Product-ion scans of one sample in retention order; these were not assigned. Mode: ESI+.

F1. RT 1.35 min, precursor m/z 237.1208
120.081 / 100;
132.081 / 12;
123.079 / 11;
166.085 / 8;
121.101 / 8;
121.083 / 8;
163.111 / 7;
137.059 / 6;
79.055 / 6;
131.053 / 5;
139.075 / 5;
179.073 / 5

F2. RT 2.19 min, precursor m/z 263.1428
170.061 / 100;
188.073 / 27;
142.065 / 21;
171.063 / 16;
261.130 / 13;
189.073 / 10;
115.054 / 9;
145.075 / 9;
93.070 / 8;
84.082 / 8;
135.079 / 7;
123.079 / 6;
122.072 / 6;
160.074 / 5;
97.066 / 5;
119.050 / 5;
108.055 / 4

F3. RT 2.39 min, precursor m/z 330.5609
162.055 / 100;
282.029 / 23;
264.018 / 21;
208.061 / 18;
246.008 / 18;
268.190 / 13;
163.059 / 12;
202.018 / 12;
238.039 / 9;
200.002 / 8;
220.029 / 8;
84.082 / 8;
218.012 / 7;
130.086 / 7;
300.041 / 5;
144.045 / 5;
256.049 / 5;
254.033 / 5;
134.062 / 4;
184.007 / 4;
236.025 / 4;
210.043 / 4;
164.070 / 4;
206.014 / 3;
221.031 / 3;
192.034 / 3;
174.020 / 2;
116.051 / 2

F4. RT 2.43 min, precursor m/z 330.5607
162.056 / 100;
282.029 / 24;
264.018 / 23;
246.008 / 22;
268.191 / 18;
202.019 / 15;
84.081 / 13;
208.061 / 12;
130.086 / 10;
163.058 / 10;
220.030 / 9;
238.039 / 8;
256.050 / 7;
236.023 / 5;
200.001 / 5;
144.046 / 5;
184.007 / 4;
265.020 / 4;
218.014 / 4;
206.014 / 4;
283.032 / 4;
254.033 / 3;
192.032 / 3;
174.023 / 3;
269.193 / 3;
210.047 / 3;
134.061 / 3;
224.023 / 2

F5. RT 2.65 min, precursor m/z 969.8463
182.046 / 100;
260.077 / 78;
183.086 / 75;
168.066 / 60;
218.102 / 60;
138.056 / 57;
895.333 / 40;
937.304 / 36;
163.060 / 31;
129.055 / 29;
165.076 / 27;
160.097 / 26;
913.340 / 25;
133.050 / 23;
406.134 / 23;
678.234 / 21;
295.103 / 21;
577.701 / 17;
896.332 / 17;
448.168 / 14;
346.114 / 14;
242.066 / 13;
650.733 / 13;
938.308 / 13;
126.055 / 12;
388.123 / 11;
145.050 / 11;
914.349 / 11

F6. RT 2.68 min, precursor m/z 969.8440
182.045 / 100;
260.076 / 84;
138.056 / 82;
218.103 / 72;
183.087 / 63;
168.065 / 53;
895.326 / 45;
129.055 / 40;
160.096 / 34;
937.306 / 34;
133.050 / 31;
165.076 / 30;
163.061 / 29;
913.340 / 24;
406.135 / 21;
896.331 / 19;
295.102 / 17;
678.236 / 17;
938.304 / 14;
448.172 / 14;
183.050 / 14;
914.348 / 13;
577.705 / 12;
145.052 / 12;
419.167 / 12;
147.066 / 12;
200.055 / 11;
388.123 / 11

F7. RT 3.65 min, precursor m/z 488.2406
166.051 / 100;
138.056 / 20;
488.240 / 18;
122.061 / 12;
295.167 / 11;
167.054 / 9;
108.045 / 8;
126.055 / 7;
170.119 / 7;
120.082 / 5;
148.040 / 4;
341.173 / 3;
251.141 / 3;
102.056 / 2;
166.087 / 2;
86.097 / 2;
296.170 / 2;
109.052 / 2

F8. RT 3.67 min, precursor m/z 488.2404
166.051 / 100;
138.056 / 28;
488.242 / 16;
122.060 / 14;
295.166 / 11;
167.054 / 10;
108.045 / 10;
126.056 / 9;
170.119 / 7;
120.082 / 7;
166.087 / 4;
148.039 / 4;
86.097 / 4;
341.172 / 3;
110.070 / 3;
116.071 / 3;
156.077 / 3;
139.058 / 3;
102.057 / 3;
84.082 / 3;
187.143 / 2;
296.172 / 2;
251.140 / 2;
181.098 / 2;
147.114 / 2;
228.051 / 2;
124.038 / 2

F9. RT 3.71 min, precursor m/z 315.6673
133.065 / 100;
107.049 / 61;
145.065 / 51;
161.060 / 48;
239.108 / 33;
179.072 / 30;
263.108 / 27;
187.076 / 26;
281.119 / 21;
105.070 / 15;
300.197 / 13;
159.081 / 13;
134.069 / 12;
205.087 / 9;
146.069 / 9;
313.159 / 7;
145.101 / 7;
235.114 / 6;
224.087 / 6;
131.087 / 6;
221.096 / 6;
79.055 / 6;
162.062 / 5;
245.071 / 5;
253.127 / 5;
131.050 / 5;
277.083 / 5;
168.101 / 5

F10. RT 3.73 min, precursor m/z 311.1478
107.050 / 100;
311.148 / 15;
168.104 / 13;
189.054 / 11;
145.104 / 7;
245.076 / 7;
105.072 / 7;
120.081 / 7;
147.043 / 6;
109.064 / 6;
149.061 / 6;
197.091 / 6;
180.102 / 6;
157.102 / 5;
123.083 / 5;
149.097 / 5;
121.031 / 5;
143.085 / 5;
193.095 / 5;
214.071 / 5;
150.096 / 5;
151.043 / 5;
225.121 / 5;
81.072 / 5;
117.070 / 5;
95.051 / 5;
277.086 / 5;
173.132 / 5

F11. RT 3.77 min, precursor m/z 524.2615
218.104 / 100;
331.188 / 25;
120.082 / 12;
245.115 / 12;
200.093 / 10;
350.173 / 9;
265.156 / 8;
180.102 / 8;
481.267 / 8;
170.081 / 8;
219.106 / 7;
228.090 / 7;
86.097 / 7;
522.269 / 6;
313.176 / 6;
166.087 / 6;
147.115 / 5;
283.171 / 5;
110.071 / 5;
136.077 / 4;
130.065 / 4;
211.142 / 4;
213.122 / 4;
203.047 / 4;
322.180 / 4;
150.058 / 4;
311.164 / 4;
117.056 / 4

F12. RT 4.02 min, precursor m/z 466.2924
156.078 / 100;
344.174 / 54;
110.072 / 50;
391.232 / 41;
463.254 / 35;
466.291 / 29;
392.234 / 15;
464.257 / 13;
448.343 / 13;
192.103 / 10;
343.166 / 9;
345.177 / 8;
285.161 / 8;
146.083 / 7;
157.082 / 5;
420.288 / 4;
150.057 / 4;
180.104 / 4;
120.083 / 4;
263.082 / 4;
100.076 / 3;
309.089 / 3;
449.349 / 3;
450.296 / 3;
259.169 / 3;
393.239 / 3;
95.061 / 3;
271.146 / 3

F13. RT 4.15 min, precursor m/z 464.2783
448.344 / 100;
187.145 / 57;
156.078 / 50;
110.072 / 35;
449.351 / 25;
297.127 / 21;
422.303 / 17;
180.102 / 15;
145.102 / 13;
269.193 / 12;
420.283 / 10;
464.274 / 10;
430.330 / 10;
147.116 / 9;
173.133 / 9;
123.117 / 8;
461.301 / 8;
150.060 / 8;
251.178 / 8;
343.167 / 8;
253.195 / 8;
185.132 / 8;
395.210 / 8;
125.096 / 7;
211.150 / 7;
159.118 / 7;
215.142 / 7;
287.198 / 7

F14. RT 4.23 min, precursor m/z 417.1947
295.146 / 100;
319.227 / 38;
335.218 / 16;
317.211 / 16;
296.148 / 14;
195.098 / 12;
171.115 / 9;
110.072 / 9;
133.102 / 8;
180.102 / 8;
275.141 / 8;
121.101 / 7;
157.102 / 7;
415.265 / 7;
147.117 / 7;
120.085 / 7;
206.119 / 6;
235.124 / 6;
119.086 / 6;
145.101 / 6;
240.162 / 6;
123.081 / 6;
83.087 / 6;
93.071 / 6;
151.075 / 6;
344.257 / 5;
239.176 / 5;
236.131 / 5

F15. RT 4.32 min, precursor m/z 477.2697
477.270 / 100;
405.248 / 90;
406.253 / 25;
180.102 / 19;
475.277 / 12;
109.101 / 10;
147.119 / 9;
159.120 / 9;
173.132 / 9;
133.099 / 9;
475.322 / 8;
181.081 / 8;
110.071 / 8;
152.059 / 8;
135.117 / 8;
269.191 / 8;
124.077 / 7;
135.081 / 7;
475.235 / 7;
333.177 / 7;
123.044 / 7;
211.151 / 7;
351.182 / 7;
201.132 / 7;
107.086 / 6;
119.086 / 6;
197.079 / 6;
407.251 / 6

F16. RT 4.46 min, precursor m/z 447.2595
375.238 / 100;
447.259 / 76;
376.240 / 22;
134.028 / 10;
124.077 / 10;
110.073 / 9;
253.195 / 8;
140.108 / 7;
223.133 / 7;
156.077 / 7;
271.206 / 6;
136.062 / 6;
395.296 / 6;
145.102 / 6;
159.117 / 6;
107.087 / 5;
279.233 / 5;
293.213 / 5;
287.202 / 4;
121.102 / 4;
161.135 / 4;
88.022 / 4;
163.113 / 4;
402.276 / 4;
377.243 / 4;
109.102 / 4;
93.071 / 3;
95.087 / 3

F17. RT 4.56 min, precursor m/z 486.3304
359.162 / 100;
419.264 / 58;
131.071 / 57;
483.338 / 51;
369.247 / 37;
484.293 / 30;
360.166 / 28;
447.277 / 25;
331.166 / 25;
465.330 / 21;
156.078 / 19;
351.233 / 17;
484.344 / 17;
147.116 / 16;
353.248 / 14;
152.072 / 14;
133.103 / 12;
166.088 / 11;
157.101 / 11;
180.106 / 11;
103.075 / 11;
159.117 / 11;
332.165 / 11;
211.150 / 11;
209.136 / 10;
175.150 / 10;
253.196 / 10;
149.134 / 10

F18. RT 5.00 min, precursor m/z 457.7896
149.098 / 100;
189.129 / 37;
137.097 / 35;
121.102 / 32;
341.251 / 30;
159.117 / 27;
147.118 / 22;
161.133 / 21;
417.265 / 20;
145.104 / 20;
203.147 / 19;
447.239 / 19;
137.059 / 19;
197.080 / 19;
119.088 / 18;
123.042 / 18;
201.126 / 18;
109.100 / 17;
133.105 / 17;
95.087 / 16;
199.151 / 16;
187.151 / 16;
169.102 / 16;
255.119 / 14;
429.236 / 14;
162.114 / 14;
209.131 / 14;
150.102 / 13

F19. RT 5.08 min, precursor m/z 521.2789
519.317 / 100;
447.296 / 65;
448.300 / 15;
449.304 / 3

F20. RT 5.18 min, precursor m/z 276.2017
201.048 / 100;
219.059 / 45;
173.052 / 7;
95.086 / 7;
81.072 / 6;
202.051 / 6;
171.037 / 4;
186.186 / 4;
123.083 / 3;
79.055 / 3;
67.056 / 3;
220.064 / 3;
154.078 / 3;
91.056 / 3

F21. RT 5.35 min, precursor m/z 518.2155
393.131 / 100;
515.341 / 37;
394.133 / 27;
516.343 / 20;
164.072 / 9;
395.133 / 7;
228.050 / 6;
137.059 / 4;
162.057 / 4;
497.311 / 4;
181.086 / 3;
95.086 / 3;
375.119 / 3;
161.133 / 3;
125.098 / 3;
230.065 / 3;
211.136 / 3;
499.308 / 3;
109.103 / 3;
136.076 / 3;
180.104 / 3;
151.112 / 3;
157.101 / 3;
329.163 / 3;
97.067 / 2;
209.081 / 2;
209.132 / 2;
227.178 / 2

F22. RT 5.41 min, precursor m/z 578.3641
505.339 / 100;
578.363 / 71;
506.342 / 26;
576.376 / 12;
507.345 / 5

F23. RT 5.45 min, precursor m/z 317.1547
180.104 / 100;
204.035 / 21;
206.052 / 20;
222.047 / 16;
240.057 / 16;
224.061 / 15;
181.107 / 12;
138.092 / 10;
242.071 / 9;
120.082 / 8;
124.077 / 6;
121.089 / 6;
258.068 / 4;
109.101 / 4;
123.081 / 4;
255.213 / 4;
273.226 / 4;
225.064 / 3;
133.103 / 3;
178.053 / 3;
151.115 / 3;
123.116 / 3;
136.113 / 3;
171.117 / 3;
107.088 / 3;
205.038 / 3;
199.149 / 3;
163.112 / 3

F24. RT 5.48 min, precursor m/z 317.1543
180.103 / 100;
222.045 / 26;
206.050 / 25;
204.035 / 23;
240.057 / 18;
224.062 / 16;
181.108 / 13;
120.082 / 11;
138.093 / 11;
124.077 / 9;
242.072 / 8;
258.068 / 7;
162.094 / 7;
95.085 / 6;
123.083 / 5;
166.088 / 5;
147.117 / 5;
109.104 / 5;
241.062 / 4;
133.105 / 4;
196.069 / 4;
149.098 / 4;
255.218 / 4;
151.113 / 4;
192.033 / 4;
81.072 / 3;
137.062 / 3;
121.094 / 3

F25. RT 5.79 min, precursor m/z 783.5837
373.277 / 100;
355.266 / 89;
309.261 / 58;
391.287 / 41;
374.280 / 30;
293.251 / 25;
356.270 / 22;
337.256 / 20;
357.282 / 18;
315.232 / 18;
310.265 / 15;
392.292 / 11;
333.244 / 8;
338.258 / 6;
294.254 / 5;
145.103 / 4;
358.285 / 4;
319.247 / 3;
327.272 / 3;
413.270 / 3;
375.287 / 3;
215.182 / 3;
149.134 / 3;
243.214 / 3;
245.156 / 2;
781.457 / 2;
339.268 / 2;
255.178 / 2

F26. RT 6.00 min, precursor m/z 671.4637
131.072 / 100;
103.077 / 20;
117.093 / 10;
132.074 / 6;
189.116 / 6;
123.042 / 5;
175.134 / 5;
181.086 / 4;
329.163 / 4;
99.083 / 4;
669.348 / 4;
671.462 / 4;
335.217 / 4;
123.082 / 3;
195.101 / 3;
209.082 / 3;
295.152 / 3;
190.118 / 3;
353.202 / 3;
223.099 / 3;
341.165 / 2;
277.216 / 2;
669.430 / 2;
104.080 / 2;
237.110 / 2;
357.152 / 2;
193.087 / 2;
369.206 / 2

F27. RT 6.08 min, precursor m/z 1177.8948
357.283 / 100;
358.286 / 57;
375.293 / 40;
785.599 / 30;
786.602 / 19;
339.272 / 13;
376.296 / 10;
359.289 / 7;
767.588 / 7;
787.606 / 5;
393.303 / 5;
768.592 / 4;
340.275 / 3

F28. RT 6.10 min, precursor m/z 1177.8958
357.283 / 100;
358.287 / 33;
375.294 / 22;
785.599 / 17;
786.603 / 9;
339.273 / 8;
376.297 / 6;
359.290 / 4;
767.589 / 3;
393.304 / 2;
787.606 / 2

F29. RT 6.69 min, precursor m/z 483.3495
313.277 / 100;
483.349 / 94;
481.298 / 48;
339.297 / 14;
314.281 / 13;
155.013 / 12;
340.298 / 8;
98.986 / 8;
95.088 / 7;
149.097 / 7;
173.023 / 6;
308.300 / 4;
480.277 / 4;
123.044 / 4;
109.103 / 4;
189.132 / 3;
188.045 / 3;
239.241 / 3;
123.085 / 3;
131.073 / 3;
189.055 / 3;
463.285 / 3;
209.080 / 3;
237.112 / 3;
187.040 / 3;
121.101 / 3;
181.085 / 2;
71.087 / 2

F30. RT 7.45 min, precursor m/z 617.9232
540.013 / 100;
477.995 / 45;
558.023 / 31;
393.976 / 24;
476.000 / 24;
455.995 / 21;
413.984 / 16;
117.094 / 10;
331.959 / 10;
415.979 / 10;
351.966 / 8;
457.987 / 8;
291.941 / 6;
175.136 / 6;
289.946 / 6;
311.954 / 6;
541.015 / 5;
233.178 / 5;
181.088 / 5;
269.942 / 4;
333.955 / 4;
405.217 / 4;
103.041 / 4;
478.994 / 4;
329.959 / 4;
313.163 / 4;
591.400 / 4;
290.937 / 3

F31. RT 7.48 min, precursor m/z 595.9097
123.044 / 100;
175.137 / 96;
193.068 / 90;
117.092 / 86;
175.054 / 64;
123.083 / 61;
115.080 / 60;
233.178 / 55;
181.087 / 54;
477.279 / 52;
103.042 / 52;
361.189 / 52;
136.043 / 51;
121.065 / 50;
251.128 / 50;
535.316 / 49;
157.106 / 48;
99.044 / 46;
295.156 / 45;
419.229 / 44;
195.102 / 43;
569.885 / 42;
157.125 / 42;
237.115 / 42;
108.087 / 41;
221.120 / 40;
253.145 / 40;
569.380 / 39

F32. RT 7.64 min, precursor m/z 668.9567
117.093 / 100;
175.136 / 89;
665.455 / 65;
123.043 / 60;
233.179 / 55;
181.087 / 52;
197.082 / 51;
237.112 / 47;
137.059 / 46;
209.083 / 42;
449.241 / 42;
251.130 / 40;
195.105 / 37;
391.199 / 36;
157.125 / 35;
642.435 / 35;
221.122 / 34;
667.330 / 34;
341.160 / 34;
186.127 / 32;
163.074 / 31;
309.136 / 31;
223.100 / 31;
307.157 / 31;
623.368 / 31;
455.354 / 30;
103.041 / 30;
389.261 / 29

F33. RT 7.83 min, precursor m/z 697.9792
117.093 / 100;
175.136 / 78;
233.178 / 40;
123.042 / 38;
87.047 / 37;
694.464 / 35;
115.076 / 28;
157.127 / 27;
197.082 / 26;
99.083 / 25;
391.200 / 22;
313.201 / 22;
103.040 / 22;
681.417 / 22;
694.969 / 22;
253.110 / 21;
565.331 / 21;
671.955 / 20;
623.370 / 20;
235.120 / 20;
179.109 / 20;
333.155 / 19;
137.060 / 19;
255.123 / 18;
209.083 / 18;
237.115 / 17;
269.142 / 17;
341.163 / 17

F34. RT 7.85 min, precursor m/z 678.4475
678.443 / 100;
117.093 / 9;
175.135 / 5;
103.041 / 3;
637.388 / 2;
389.256 / 2;
157.124 / 2;
197.081 / 2;
115.077 / 2;
123.044 / 2;
521.300 / 2;
405.214 / 2;
649.437 / 2;
233.178 / 2;
165.088 / 2;
579.343 / 2;
447.302 / 2;
341.163 / 2;
99.082 / 2;
505.339 / 2;
329.166 / 2;
137.061 / 2;
211.100 / 1;
193.087 / 1;
347.181 / 1;
87.048 / 1;
255.164 / 1;
331.213 / 1

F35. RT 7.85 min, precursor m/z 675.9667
117.093 / 100;
175.135 / 84;
649.440 / 46;
233.179 / 44;
637.388 / 39;
157.124 / 38;
103.041 / 34;
463.258 / 34;
108.088 / 32;
521.303 / 31;
123.045 / 31;
181.087 / 30;
672.453 / 29;
579.341 / 29;
255.122 / 25;
389.253 / 24;
115.076 / 24;
347.173 / 23;
329.161 / 23;
405.215 / 23;
137.061 / 23;
99.083 / 21;
87.045 / 18;
191.093 / 17;
197.080 / 17;
186.127 / 17;
345.159 / 17;
197.119 / 16

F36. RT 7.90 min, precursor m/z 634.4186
634.416 / 100;
117.094 / 6;
175.136 / 4;
123.044 / 4;
433.246 / 3;
605.914 / 3;
103.041 / 3;
549.331 / 3;
233.179 / 3;
607.378 / 3;
605.412 / 3;
329.161 / 2;
375.204 / 2;
197.081 / 2;
631.459 / 2;
313.206 / 2;
211.097 / 2;
87.046 / 2;
491.293 / 2;
115.078 / 2;
99.082 / 2;
331.219 / 2;
447.300 / 2;
608.384 / 2;
157.123 / 2;
255.124 / 2;
181.089 / 1;
376.213 / 1

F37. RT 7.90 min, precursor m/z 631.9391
117.093 / 100;
175.134 / 87;
123.044 / 73;
329.163 / 69;
375.202 / 66;
605.411 / 63;
255.122 / 63;
433.249 / 62;
99.083 / 59;
137.059 / 58;
103.041 / 51;
267.123 / 48;
607.374 / 47;
115.076 / 43;
197.081 / 43;
181.089 / 43;
157.124 / 43;
389.253 / 40;
605.923 / 37;
549.330 / 36;
491.284 / 36;
233.178 / 35;
313.202 / 35;
283.120 / 34;
87.045 / 32;
163.075 / 31;
317.164 / 31;
195.103 / 30

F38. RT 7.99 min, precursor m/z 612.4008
612.399 / 100;
123.043 / 7;
583.399 / 6;
195.100 / 6;
197.082 / 5;
447.261 / 5;
255.123 / 5;
137.060 / 5;
341.158 / 4;
209.080 / 4;
313.164 / 4;
193.087 / 4;
311.151 / 4;
123.082 / 3;
235.133 / 3;
237.111 / 3;
117.057 / 3;
583.895 / 3;
584.400 / 3;
329.161 / 3;
563.348 / 3;
181.085 / 3;
505.299 / 3;
175.138 / 3;
309.133 / 3;
109.103 / 3;
121.103 / 3;
223.097 / 3

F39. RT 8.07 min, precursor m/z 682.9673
117.092 / 100;
175.134 / 91;
157.124 / 57;
233.176 / 56;
99.082 / 54;
137.057 / 48;
123.044 / 47;
115.076 / 43;
389.256 / 38;
103.040 / 37;
197.079 / 37;
477.271 / 36;
209.079 / 36;
419.228 / 35;
593.349 / 34;
656.438 / 34;
186.126 / 33;
651.393 / 31;
157.104 / 30;
87.045 / 29;
195.102 / 29;
147.065 / 29;
108.087 / 28;
255.122 / 28;
447.297 / 27;
535.311 / 26;
205.106 / 26;
371.247 / 26

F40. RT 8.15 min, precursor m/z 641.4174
641.416 / 100;
612.414 / 5;
123.041 / 4;
447.255 / 3;
117.091 / 3;
612.914 / 3;
175.133 / 2;
341.158 / 2;
197.080 / 2;
209.079 / 2;
325.163 / 2;
137.059 / 2;
389.219 / 2;
613.416 / 2;
253.143 / 2;
389.249 / 2;
255.122 / 1;
87.044 / 1;
115.077 / 1;
621.380 / 1;
237.111 / 1;
193.084 / 1;
295.152 / 1;
563.336 / 1;
337.164 / 1;
505.292 / 1;
179.069 / 1;
193.121 / 1

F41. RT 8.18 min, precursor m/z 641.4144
641.414 / 100;
612.409 / 6;
123.041 / 4;
175.134 / 3;
137.058 / 3;
117.092 / 3;
99.082 / 3;
209.080 / 3;
505.296 / 3;
447.257 / 3;
612.919 / 3;
389.248 / 2;
181.083 / 2;
331.170 / 2;
389.211 / 2;
123.082 / 2;
115.076 / 2;
267.122 / 2;
447.297 / 2;
223.093 / 2;
295.153 / 2;
505.334 / 2;
233.171 / 2;
97.065 / 2;
255.123 / 2;
195.100 / 2;
251.125 / 2;
269.136 / 2

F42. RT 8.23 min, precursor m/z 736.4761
736.472 / 100;
175.133 / 6;
117.090 / 5;
463.247 / 2;
695.420 / 2;
389.249 / 2;
186.122 / 2;
233.172 / 2;
123.042 / 2;
447.291 / 2;
197.079 / 2;
521.290 / 2;
637.381 / 2;
707.466 / 2;
87.044 / 2;
99.081 / 2;
313.195 / 2;
405.208 / 2;
137.057 / 2;
157.123 / 2;
209.077 / 2;
255.119 / 1;
103.040 / 1;
505.334 / 1;
108.087 / 1;
331.207 / 1;
115.076 / 1;
579.331 / 1

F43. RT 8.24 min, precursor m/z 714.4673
714.460 / 100;
117.090 / 6;
175.133 / 5;
108.086 / 3;
115.076 / 3;
593.349 / 2;
419.225 / 2;
389.248 / 2;
233.173 / 2;
651.391 / 2;
709.436 / 2;
123.042 / 2;
186.124 / 2;
157.122 / 2;
535.308 / 2;
137.056 / 2;
685.458 / 2;
223.094 / 2;
505.333 / 1;
313.200 / 1;
685.960 / 1;
87.044 / 1;
181.086 / 1;
447.294 / 1;
477.264 / 1;
255.121 / 1;
361.184 / 1;
197.075 / 1

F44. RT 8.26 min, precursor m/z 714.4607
714.458 / 100;
117.090 / 6;
175.133 / 4;
157.102 / 3;
709.428 / 3;
123.041 / 2;
115.075 / 2;
477.266 / 2;
233.173 / 2;
685.453 / 2;
237.107 / 2;
195.100 / 2;
331.211 / 2;
181.086 / 2;
419.223 / 2;
593.348 / 2;
209.077 / 2;
389.246 / 2;
651.398 / 2;
361.181 / 2;
103.041 / 2;
447.292 / 2;
108.086 / 2;
535.304 / 2;
255.119 / 1;
313.196 / 1;
505.328 / 1;
329.157 / 1

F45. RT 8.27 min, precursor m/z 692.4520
692.447 / 100;
117.091 / 5;
175.134 / 4;
157.123 / 3;
433.240 / 3;
103.040 / 2;
607.362 / 2;
108.085 / 2;
549.324 / 2;
197.077 / 2;
115.075 / 2;
123.042 / 2;
447.289 / 2;
375.199 / 2;
389.248 / 2;
186.121 / 2;
313.194 / 2;
99.080 / 2;
137.056 / 1;
663.953 / 1;
665.407 / 1;
491.276 / 1;
87.045 / 1;
233.176 / 1;
317.156 / 1;
123.081 / 1;
255.117 / 1;
329.156 / 1

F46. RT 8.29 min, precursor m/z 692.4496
692.446 / 100;
175.132 / 4;
375.200 / 3;
117.091 / 3;
233.174 / 3;
99.080 / 2;
103.041 / 2;
123.042 / 2;
433.243 / 2;
108.085 / 2;
389.248 / 2;
665.405 / 2;
607.358 / 2;
491.281 / 2;
313.199 / 2;
157.123 / 2;
197.076 / 2;
663.448 / 2;
181.081 / 1;
255.120 / 1;
549.320 / 1;
447.294 / 1;
505.329 / 1;
663.945 / 1;
115.077 / 1;
329.155 / 1;
666.410 / 1;
137.058 / 1

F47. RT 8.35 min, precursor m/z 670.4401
670.437 / 100;
641.433 / 4;
117.091 / 4;
123.043 / 3;
181.085 / 3;
563.341 / 3;
175.134 / 3;
237.112 / 2;
447.257 / 2;
123.081 / 2;
505.298 / 2;
255.124 / 2;
209.081 / 2;
329.160 / 2;
447.293 / 2;
251.127 / 2;
197.077 / 2;
117.055 / 2;
311.148 / 2;
295.151 / 2;
223.095 / 2;
341.160 / 2;
641.931 / 2;
177.088 / 2;
179.072 / 2;
253.105 / 2;
621.386 / 2;
137.059 / 2

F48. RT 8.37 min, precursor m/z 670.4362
670.435 / 100;
123.042 / 6;
117.092 / 5;
641.933 / 5;
175.134 / 4;
641.435 / 3;
181.082 / 3;
505.296 / 3;
137.058 / 3;
621.377 / 3;
329.157 / 2;
295.153 / 2;
447.288 / 2;
389.214 / 2;
447.254 / 2;
193.082 / 2;
115.077 / 2;
195.101 / 2;
179.105 / 2;
237.109 / 2;
255.123 / 2;
209.080 / 2;
253.142 / 2;
179.067 / 2;
389.261 / 2;
223.095 / 2;
313.197 / 2;
197.077 / 2

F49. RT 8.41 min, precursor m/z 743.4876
743.481 / 100;
117.091 / 7;
175.133 / 5;
108.086 / 3;
157.122 / 3;
123.042 / 3;
709.432 / 2;
186.124 / 2;
389.249 / 2;
233.175 / 2;
115.075 / 2;
651.395 / 2;
447.293 / 2;
361.182 / 2;
99.079 / 2;
87.045 / 2;
419.226 / 1;
103.040 / 1;
535.304 / 1;
477.265 / 1;
157.104 / 1;
593.349 / 1;
197.079 / 1;
195.100 / 1;
505.327 / 1;
710.430 / 1;
313.199 / 1;
329.157 / 1

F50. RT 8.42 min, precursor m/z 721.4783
117.091 / 100;
175.133 / 89;
157.122 / 45;
233.172 / 45;
108.086 / 42;
115.075 / 39;
137.057 / 38;
103.038 / 34;
665.407 / 33;
389.250 / 32;
137.106 / 31;
433.236 / 31;
447.289 / 26;
607.360 / 26;
123.042 / 25;
87.045 / 24;
255.119 / 24;
99.080 / 23;
186.124 / 22;
166.128 / 21;
209.079 / 21;
549.318 / 20;
692.969 / 20;
197.080 / 19;
329.158 / 19;
193.084 / 18;
375.199 / 17;
239.090 / 16

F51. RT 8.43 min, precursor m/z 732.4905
117.092 / 100;
175.133 / 99;
651.388 / 77;
477.266 / 64;
419.220 / 63;
709.431 / 59;
593.347 / 56;
115.076 / 55;
729.460 / 55;
306.280 / 51;
103.039 / 49;
205.106 / 46;
209.079 / 41;
535.306 / 41;
99.081 / 40;
123.043 / 40;
233.173 / 36;
237.107 / 36;
361.181 / 34;
255.119 / 31;
536.311 / 30;
181.085 / 29;
652.391 / 28;
710.437 / 28;
193.084 / 28;
403.192 / 27;
387.197 / 27;
211.095 / 27

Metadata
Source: Mus musculus
Instrument: maXis
Study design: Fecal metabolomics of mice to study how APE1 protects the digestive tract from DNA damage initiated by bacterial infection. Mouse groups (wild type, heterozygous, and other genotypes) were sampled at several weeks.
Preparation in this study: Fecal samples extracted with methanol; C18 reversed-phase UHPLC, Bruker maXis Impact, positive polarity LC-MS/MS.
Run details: extract: methanol; material: feces; method: C18 RP-UHPLC, positive mode, maXis Impact
Study: SEED Mouse Fecal
MassIVE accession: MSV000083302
